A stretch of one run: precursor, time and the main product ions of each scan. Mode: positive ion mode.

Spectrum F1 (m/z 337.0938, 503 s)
{"MZ": [82.942,128.110,142.123,162.901,174.992,184.069,197.084,209.092,211.163,215.038,254.251,258.858,268.997,335.186], "height": [71,94,84,87,58,68,90,81,71,61,100,77,87,61]}

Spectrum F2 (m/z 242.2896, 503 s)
{"MZ": [80.058,99.117,133.974,225.137], "height": [71,100,62,65]}

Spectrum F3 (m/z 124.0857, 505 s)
{"MZ": [83.058,83.928,84.045,115.968,124.087], "height": [1,1,1,1,100]}

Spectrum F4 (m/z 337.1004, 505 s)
{"MZ": [97.097,107.964,177.094,188.908,263.056,272.003,293.240,295.108,303.096,303.120,337.101], "height": [4,5,4,6,4,6,4,5,5,6,100]}

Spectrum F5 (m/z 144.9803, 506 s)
{"MZ": [85.076,104.043,116.966,121.966,122.954,123.962,131.960,135.971,144.981], "height": [5,6,3,100,4,5,13,4,21]}

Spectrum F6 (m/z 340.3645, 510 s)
{"MZ": [80.947,83.086,135.078,184.868,190.022,206.110,241.842,283.090,284.813,296.309,302.197,338.070,338.104,338.285,338.349], "height": [29,32,20,23,21,28,24,24,31,20,40,28,49,59,100]}

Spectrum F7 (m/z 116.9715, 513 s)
{"MZ": [74.935,92.948,94.945,112.950,116.975], "height": [26,73,100,71,63]}

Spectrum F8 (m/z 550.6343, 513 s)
{"MZ": [81.068,83.077,117.095,123.091,137.104,173.020,173.098,179.069,208.921,296.340,298.349,299.352,337.102,446.725,470.814,475.346,491.064,493.558,507.510,526.997,548.072,550.630], "height": [4,3,3,3,5,3,4,3,3,4,16,8,3,3,3,3,3,3,4,3,3,100]}

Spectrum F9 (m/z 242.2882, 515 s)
{"MZ": [161.965,184.888,228.863], "height": [69,100,56]}

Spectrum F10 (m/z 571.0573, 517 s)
{"MZ": [81.029,119.085,184.887,200.210,215.142,235.169,284.726,290.991,300.299,312.309,315.122,352.811,361.224,400.759,401.278,431.989,433.021,510.734,524.682,568.567,569.384,571.057], "height": [11,14,19,11,11,14,11,14,20,12,12,14,13,12,12,11,13,11,11,21,12,100]}

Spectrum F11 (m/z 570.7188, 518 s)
{"MZ": [175.140,190.910,191.021,216.153,216.926,264.259,282.274,284.295,285.813,300.291,300.749,320.866,342.780,388.786,426.302,465.791,482.916,515.258,555.523,557.440,568.566,570.720], "height": [7,7,7,8,7,6,10,7,7,10,7,7,7,7,11,7,8,10,8,7,24,100]}

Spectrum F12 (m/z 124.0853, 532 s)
{"MZ": [83.061,84.044,107.064,115.962,116.974,124.087], "height": [2,2,2,1,1,100]}

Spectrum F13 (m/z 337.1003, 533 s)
{"MZ": [85.102,107.064,184.886,239.098,257.158,317.202,322.912,335.149,335.224,335.265,337.103], "height": [6,6,4,4,5,8,4,3,3,5,100]}

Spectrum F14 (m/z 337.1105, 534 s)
{"MZ": [80.949,121.104,133.100,288.882,295.124,296.338], "height": [91,100,67,70,55,76]}

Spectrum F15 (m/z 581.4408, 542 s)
{"MZ": [80.947,87.046,123.117,158.968,184.884,190.905,226.137,226.900,227.182,243.951,282.287,295.178,300.287,301.293,311.957,318.993,371.164,558.017,578.676,579.330,579.674,581.438], "height": [13,7,4,5,9,13,5,5,5,6,5,6,13,10,5,4,5,5,9,5,7,100]}

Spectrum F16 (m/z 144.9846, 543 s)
{"MZ": [86.957,103.955,116.973,121.965,123.963,131.962,133.967,144.981], "height": [2,2,2,100,4,12,2,30]}

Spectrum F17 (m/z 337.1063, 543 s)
{"MZ": [80.947,151.072,152.007,169.018,186.062,197.027,203.055,204.900,222.196,226.222,227.048,249.029,255.231,279.218,319.182,321.331,335.069,335.200,337.103], "height": [5,4,5,4,6,4,7,4,4,4,6,5,4,4,4,3,5,6,100]}

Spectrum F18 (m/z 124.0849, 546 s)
{"MZ": [83.060,84.080,113.967,115.863,116.973,124.087], "height": [2,1,1,1,1,100]}

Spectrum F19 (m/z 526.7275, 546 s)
{"MZ": [90.958,129.873,132.990,184.075,184.882,188.909,190.866,190.903,191.902,192.906,208.913,222.931,226.947,327.082,348.118,358.813,358.992,385.020,452.982,478.692,523.599,524.330], "height": [8,9,12,8,10,8,9,100,14,7,46,7,14,7,8,8,10,7,7,7,12,12]}

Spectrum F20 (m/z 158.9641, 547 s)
{"MZ": [90.976,135.970], "height": [100,10]}

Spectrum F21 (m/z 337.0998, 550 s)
{"MZ": [81.069,104.995,124.080,165.160,169.032,187.025,190.901,196.112,200.883,214.098,235.159,240.086,273.883,280.944,318.044,335.180,335.333], "height": [33,55,39,31,100,28,41,55,27,33,42,30,25,41,42,27,28]}

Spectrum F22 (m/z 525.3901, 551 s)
{"MZ": [90.972,95.085,151.082,158.966,184.892,190.902,210.061,219.058,245.153,270.326,283.273,325.210,327.205,340.278,346.033,354.972,456.837,511.145,522.262,522.601,523.601,525.387], "height": [6,6,7,6,8,100,6,6,13,10,7,13,6,6,9,6,7,6,6,52,31,17]}

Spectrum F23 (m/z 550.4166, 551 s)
{"MZ": [98.077,119.084,133.105,146.109,155.084,161.135,173.136,174.132,183.115,211.149,225.170,226.914,265.052,298.346,333.239,409.043,441.018,458.348,485.377,547.029,548.019,550.414], "height": [37,30,31,44,30,64,61,40,40,47,33,33,32,92,35,34,43,46,32,32,34,100]}

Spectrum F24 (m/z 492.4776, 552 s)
{"MZ": [79.055,90.977,124.075,158.964,163.145,184.891,190.927,221.018,226.952,236.237,237.241,242.848,244.843,254.246,264.267,270.323,282.279,284.819,453.339,462.473,490.420,492.483], "height": [7,53,7,36,9,8,6,8,8,13,6,10,6,8,100,7,18,6,17,10,7,68]}

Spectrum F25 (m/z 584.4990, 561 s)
{"MZ": [80.946,82.945,132.998,139.079,151.083,184.888,190.902,206.129,216.921,227.965,236.289,248.865,253.879,272.175,283.262,311.138,332.947,346.054,420.794,582.378,582.872,584.508], "height": [17,16,8,11,11,8,9,8,8,16,10,14,8,10,11,8,9,10,8,14,15,100]}

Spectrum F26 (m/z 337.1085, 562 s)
{"MZ": [132.965,169.011,198.991,203.027,214.113,218.047,269.143,293.151,335.181,335.320,337.105], "height": [4,4,4,3,3,5,5,5,3,3,100]}

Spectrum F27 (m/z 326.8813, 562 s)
{"MZ": [90.977,91.980,120.987,147.095,158.964,181.067,190.902,191.105,230.890,235.893,238.870,243.880,258.893,259.883,266.992,281.897,286.151,311.197,325.199], "height": [100,7,5,6,60,7,12,4,4,5,5,4,12,4,6,6,5,4,5]}

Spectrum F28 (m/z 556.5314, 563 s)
{"MZ": [226.949,246.847,252.269,264.268,265.272,282.282,284.812,300.297,328.286,352.794,420.902,518.495,520.496,536.512,537.514,538.524,539.521,553.359,553.639,553.851,554.373,556.535], "height": [14,6,14,77,19,26,8,15,9,6,9,33,18,59,10,43,33,9,7,11,7,100]}

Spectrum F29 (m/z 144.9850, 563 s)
{"MZ": [103.953,104.040,110.944,121.937,121.966,122.969,123.963,131.944,131.961,132.961,133.962,144.981], "height": [2,2,2,1,100,2,3,2,13,1,2,27]}

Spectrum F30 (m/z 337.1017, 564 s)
{"MZ": [80.948,115.093,138.020,152.001,157.021,169.034,183.033,187.032,195.061,200.959,255.234,275.193,297.078,298.135,316.140,332.069,334.351,335.265,335.301,337.103], "height": [7,3,7,4,4,16,4,4,4,5,5,3,4,4,5,4,3,6,5,100]}

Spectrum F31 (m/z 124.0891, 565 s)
{"MZ": [83.059,84.050,107.060,113.886,124.087], "height": [1,1,2,1,100]}

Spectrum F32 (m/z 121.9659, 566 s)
{"MZ": [106.067,119.024,121.965], "height": [18,22,100]}

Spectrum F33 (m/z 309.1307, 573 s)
{"MZ": [90.976,152.070,181.075,224.100,243.022,243.946,250.046,283.058,307.005,307.127,307.158,307.185,307.224,307.293,309.129], "height": [12,8,7,6,7,5,6,5,5,6,7,6,7,7,100]}

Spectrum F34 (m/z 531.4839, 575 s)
{"MZ": [90.979,143.088,151.089,158.964,167.054,210.223,226.953,256.913,297.155,349.908,357.113,362.951,365.105,394.919,413.328,421.710,469.819,510.153,511.151,513.163,529.365,531.487], "height": [5,2,2,6,2,2,30,2,1,1,1,2,2,1,2,2,1,2,2,2,1,100]}

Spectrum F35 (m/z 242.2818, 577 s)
{"MZ": [85.100,90.973,99.115,107.965,130.969,155.160,174.944,174.998,175.956,180.175,184.891,221.894,242.285], "height": [5,9,10,11,4,5,5,3,5,6,6,3,100]}

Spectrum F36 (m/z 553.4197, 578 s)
{"MZ": [95.085,109.098,124.939,157.107,216.921,218.920,226.952,273.191,298.348,316.003,318.995,323.750,325.209,386.140,461.369,550.447,550.628,550.954,551.348,551.632,551.772,553.420], "height": [3,3,3,4,3,5,4,8,5,3,3,3,11,3,3,3,100,6,4,66,3,27]}

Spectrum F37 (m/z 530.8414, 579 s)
{"MZ": [83.084,90.977,135.010,158.966,190.924,200.948,212.045,226.952,230.982,242.845,258.913,259.954,284.811,291.131,294.927,313.000,348.033,361.013,362.934,416.924,460.882,512.180], "height": [6,27,7,30,9,11,5,100,5,6,6,5,5,6,8,7,8,7,10,6,9,12]}

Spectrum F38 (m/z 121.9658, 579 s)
{"MZ": [99.950,121.966], "height": [9,100]}

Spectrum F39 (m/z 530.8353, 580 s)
{"MZ": [90.976,127.828,158.963,163.004,168.038,190.901,191.071,218.920,224.976,226.951,228.943,294.945,324.975,361.227,362.931,461.066,465.248,465.365,468.986,510.154,514.107,528.164], "height": [43,4,31,4,5,5,6,7,6,100,6,7,5,6,5,7,6,5,7,7,6,10]}

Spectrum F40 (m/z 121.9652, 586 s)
{"MZ": [80.939,121.966], "height": [14,100]}

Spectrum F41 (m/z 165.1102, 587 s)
{"MZ": [80.945,83.064,84.034,107.061,124.088,125.066,129.983,134.067,147.092,165.109], "height": [6,17,8,6,100,16,7,6,6,36]}

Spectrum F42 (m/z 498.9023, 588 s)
{"MZ": [90.976,158.964,226.951,226.988,227.953,248.071,252.870,259.081,263.004,303.103,303.938,327.858,361.234,362.926,384.984,428.966,429.296,455.265,484.271,495.825,496.329,497.282], "height": [50,52,100,7,9,6,9,10,7,10,6,7,15,24,9,7,7,6,8,10,15,6]}

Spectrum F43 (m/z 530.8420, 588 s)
{"MZ": [90.976,158.966,184.889,226.951,227.958,256.970,285.157,294.932,309.832,326.950,329.039,334.806,362.919,364.025,415.186,456.087,493.020,508.299,510.154,512.157,513.155,530.846], "height": [23,45,4,100,6,7,4,7,5,4,4,5,4,5,4,6,4,5,12,5,9,9]}

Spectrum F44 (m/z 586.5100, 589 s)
{"MZ": [82.946,90.981,95.090,135.119,190.977,195.969,203.059,216.924,218.918,226.956,284.926,326.787,326.879,340.164,350.999,352.902,553.356,563.024,582.878,583.346,584.375,586.518], "height": [20,16,17,15,17,13,18,39,20,32,18,16,17,16,13,19,19,21,15,15,17,100]}

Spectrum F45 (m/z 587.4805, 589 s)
{"MZ": [127.116,155.114,163.113,184.894,216.924,217.091,218.917,226.958,263.244,287.220,290.967,294.956,302.828,305.248,306.225,352.895,386.844,420.886,449.992,518.984,520.585,585.453], "height": [32,37,88,35,96,39,46,100,53,60,42,39,44,44,43,36,41,44,33,39,37,59]}

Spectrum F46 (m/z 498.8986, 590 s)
{"MZ": [90.971,158.963,159.965,217.106,226.926,226.952,229.085,267.128,269.973,294.935,297.047,326.865,357.178,362.933,365.142,373.262,410.854,425.164,430.902,479.988,495.277,497.313], "height": [7,51,7,8,13,100,7,12,8,13,10,6,8,37,9,7,11,7,7,9,8,7]}

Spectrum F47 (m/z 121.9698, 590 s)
{"MZ": [103.958], "height": [100]}

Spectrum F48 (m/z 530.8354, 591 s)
{"MZ": [90.977,147.002,158.963,198.940,200.937,200.963,201.170,222.984,226.951,227.954,256.907,293.147,321.973,346.062,348.024,359.928,362.927,457.188,488.997,510.149,512.147,528.172], "height": [7,3,24,3,3,3,3,3,100,6,3,3,3,4,3,3,4,3,3,4,7,7]}

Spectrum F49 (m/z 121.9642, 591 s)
{"MZ": [80.927,81.045,82.074,121.966], "height": [5,8,6,100]}

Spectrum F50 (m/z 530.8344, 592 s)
{"MZ": [90.977,139.014,140.067,158.963,170.968,184.981,226.952,260.072,294.851,300.921,348.041,360.903,361.172,364.857,382.149,404.936,418.954,486.995,510.138,512.153,528.169,529.157], "height": [9,3,4,34,4,4,100,3,3,3,4,6,3,3,4,4,4,3,5,8,6,3]}

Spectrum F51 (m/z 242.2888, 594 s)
{"MZ": [85.066,85.100,107.969,115.965,161.989,184.918,197.994,224.908,242.286], "height": [4,3,9,3,4,4,3,6,100]}

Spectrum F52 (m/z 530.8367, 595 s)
{"MZ": [90.978,91.979,148.006,149.023,158.966,191.069,226.909,226.951,263.941,279.262,292.965,346.034,349.028,363.919,399.174,462.999,489.523,512.153,527.566,528.168,529.177,529.230], "height": [27,4,4,4,17,4,4,100,4,4,5,6,5,4,4,5,4,4,6,11,4,5]}

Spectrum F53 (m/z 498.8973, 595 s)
{"MZ": [90.976,158.966,188.002,226.779,226.952,227.954,231.062,243.949,255.082,280.944,286.935,294.933,317.039,330.098,330.203,335.032,362.926,496.322,496.423,497.199,497.229,497.270], "height": [39,32,11,8,100,10,10,10,7,10,11,8,12,7,8,9,19,9,9,7,8,9]}

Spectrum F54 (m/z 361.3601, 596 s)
{"MZ": [80.947,90.876,90.976,98.059,109.062,158.964,224.115,226.953,231.064,235.097,273.957,285.992,294.930,302.001,320.007,359.241,361.357], "height": [6,2,82,4,3,58,3,100,2,3,2,2,2,3,2,9,23]}

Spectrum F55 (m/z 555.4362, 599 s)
{"MZ": [103.998,158.963,196.098,218.919,226.953,273.139,273.180,274.189,277.696,327.227,328.242,425.108,535.531,551.635,552.121,552.381,552.631,553.070,553.340,553.642,553.844,555.433], "height": [6,9,8,5,11,6,26,17,6,52,6,5,8,7,5,7,34,5,20,12,11,100]}

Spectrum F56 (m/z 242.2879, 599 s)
{"MZ": [85.100,90.975,173.985,179.978,187.100,214.124,215.128,226.206,242.285], "height": [13,4,5,4,3,3,4,3,100]}

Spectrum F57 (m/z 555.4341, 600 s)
{"MZ": [90.975,121.152,222.970,233.882,273.182,283.126,314.224,327.229,328.231,395.284,516.992,551.630,552.434,552.481,552.567,552.629,553.227,553.281,553.338,553.643,553.846,555.439], "height": [4,3,4,3,23,4,4,39,9,3,3,6,4,3,4,17,4,6,5,5,12,100]}

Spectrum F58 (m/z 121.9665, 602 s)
{"MZ": [103.954,117.066,121.966], "height": [4,6,100]}

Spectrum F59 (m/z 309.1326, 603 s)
{"MZ": [172.989,217.100,242.923,252.113,257.011,309.128], "height": [6,8,6,9,9,100]}

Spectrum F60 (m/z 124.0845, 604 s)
{"MZ": [83.065,106.060,124.087], "height": [1,1,100]}

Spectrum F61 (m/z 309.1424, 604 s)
{"MZ": [83.084,90.975,100.115,107.968,158.956,160.953,169.050,172.976,207.104,240.959,242.974,251.184,262.050,263.936,288.861,291.168,292.344,307.079,307.165,307.197,307.231], "height": [37,90,35,31,56,35,63,34,40,25,25,38,32,31,38,31,40,32,100,29,25]}

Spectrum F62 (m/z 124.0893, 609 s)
{"MZ": [93.912,116.975,124.087], "height": [1,1,100]}

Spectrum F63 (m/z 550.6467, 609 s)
{"MZ": [90.975,123.119,141.072,158.962,170.025,182.966,243.945,298.349,299.319,299.360,326.875,352.405,383.007,388.957,415.999,436.944,497.267,535.550,536.224,536.519,547.480,548.431], "height": [13,15,12,43,19,15,19,100,17,66,15,14,12,17,15,16,17,16,12,14,12,19]}

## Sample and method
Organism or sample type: Homo sapiens
Acquired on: impact
Preparation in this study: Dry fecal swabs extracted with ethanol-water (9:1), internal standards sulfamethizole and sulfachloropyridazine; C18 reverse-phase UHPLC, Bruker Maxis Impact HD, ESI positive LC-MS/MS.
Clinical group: healthy
Time: day 12
Extract: ethanol-water (9:1)
Method: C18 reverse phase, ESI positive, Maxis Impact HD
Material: feces
Project: Malawi Legume Study
